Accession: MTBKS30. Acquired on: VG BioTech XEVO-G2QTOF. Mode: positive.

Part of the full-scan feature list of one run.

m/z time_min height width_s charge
426.012 2.14 1.2e2 2 -
190.106 2.15 2.9e2 2 -
335.073 2.15 2.6e2 4 -
139.003 2.15 2.0e2 7 -
313.093 2.15 1.5e2 2 -
197.046 2.15 1.3e2 2 -
88.110 2.15 3.2e2 1 -
382.193 2.15 2.6e2 3 -
458.200 2.15 1.7e2 2 -
181.050 2.16 3.0e2 1 -
412.073 2.16 3.0e2 3 -
426.027 2.16 2.4e2 1 -
606.231 2.16 1.6e2 1 -
489.209 2.16 1.4e2 3 -
141.054 2.16 1.2e2 6 -
127.069 2.17 3.8e2 4 -
409.053 2.17 2.6e2 3 -
129.022 2.17 1.9e2 3 -
345.151 2.17 1.7e2 3 -
356.113 2.17 2.1e2 3 -
371.100 2.17 1.2e2 5 -
161.018 2.17 1.1e2 3 -
130.969 2.18 2.8e2 4 -
186.955 2.18 2.4e2 4 -
467.065 2.18 1.2e2 3 -
147.064 2.18 1.9e2 2 -
259.127 2.19 3.1e2 4 -
121.084 2.19 2.6e2 4 -
353.089 2.19 2.3e2 2 -
173.131 2.19 1.4e2 3 -
184.981 2.19 1.2e2 2 -
129.018 2.20 3.2e2 6 -
139.038 2.20 2.8e2 4 -
409.045 2.20 1.7e2 5 -
329.194 2.20 1.5e2 2 -
450.199 2.20 1.3e2 2 -
181.048 2.20 2.3e2 5 -
329.205 2.20 1.8e2 3 -
337.093 2.20 1.6e2 4 -
164.038 2.20 1.5e2 3 -
171.997 2.20 1.5e2 5 -
202.948 2.21 3.0e2 3 -
356.101 2.21 2.2e2 3 -
199.985 2.21 1.3e2 4 -
169.975 2.21 1.2e2 3 -
349.081 2.21 1.1e2 4 -
234.113 2.22 1.7e2 5 -
427.215 2.22 1.3e2 6 -
113.061 2.22 1.1e2 3 -
130.963 2.25 3.3e2 4 -
341.066 2.25 1.3e2 6 -
111.043 2.25 1.2e2 4 -
138.055 2.25 1.6e2 3 -
157.047 2.25 1.3e2 8 -
373.110 2.26 3.0e2 2 -
202.950 2.26 2.2e2 2 -
158.001 2.26 1.6e2 4 -
136.075 2.26 1.6e2 3 -
129.014 2.26 1.1e2 4 -
538.203 2.27 2.8e2 2 -
111.020 2.27 2.5e2 5 -
169.979 2.27 1.8e2 3 -
121.063 2.27 2.6e2 3 -
127.038 2.27 2.4e2 3 -
184.979 2.27 1.2e2 2 -
138.090 2.28 3.1e2 4 -
158.071 2.29 3.1e2 2 -
220.121 2.29 1.4e2 3 -
129.053 2.29 1.3e2 3 -
103.053 2.29 2.4e2 3 -
184.987 2.31 1.1e2 2 -
149.056 2.31 3.8e2 2 -
137.060 2.31 2.8e2 2 -
202.948 2.31 2.4e2 3 -
139.001 2.31 1.5e2 3 -
121.066 2.32 1.7e2 1 -
361.143 2.32 1.5e2 3 -
148.058 2.32 1.1e2 3 -
199.990 2.32 1.7e2 2 -
141.957 2.33 3.1e2 3 -
113.964 2.33 1.4e2 4 -
386.090 2.33 1.2e2 1 -
401.039 2.33 1.1e2 1 -
112.020 2.33 1.4e2 2 -
202.954 2.34 2.9e2 4 -
110.020 2.34 2.3e2 11 -
308.089 2.34 1.3e2 2 -
322.143 2.34 1.3e2 5 -
355.109 2.34 2.2e2 3 -
449.229 2.34 1.4e2 3 -
203.139 2.35 1.8e2 3 -
156.965 2.35 1.6e2 3 -
252.141 2.35 1.4e2 1 -
182.986 2.35 2.8e2 2 -
113.961 2.35 2.2e2 2 -
195.121 2.35 2.0e2 2 -
153.128 2.36 1.5e2 2 -
202.958 2.36 1.3e2 1 -
483.198 2.36 3.4e2 1 -
186.955 2.36 2.9e2 8 -
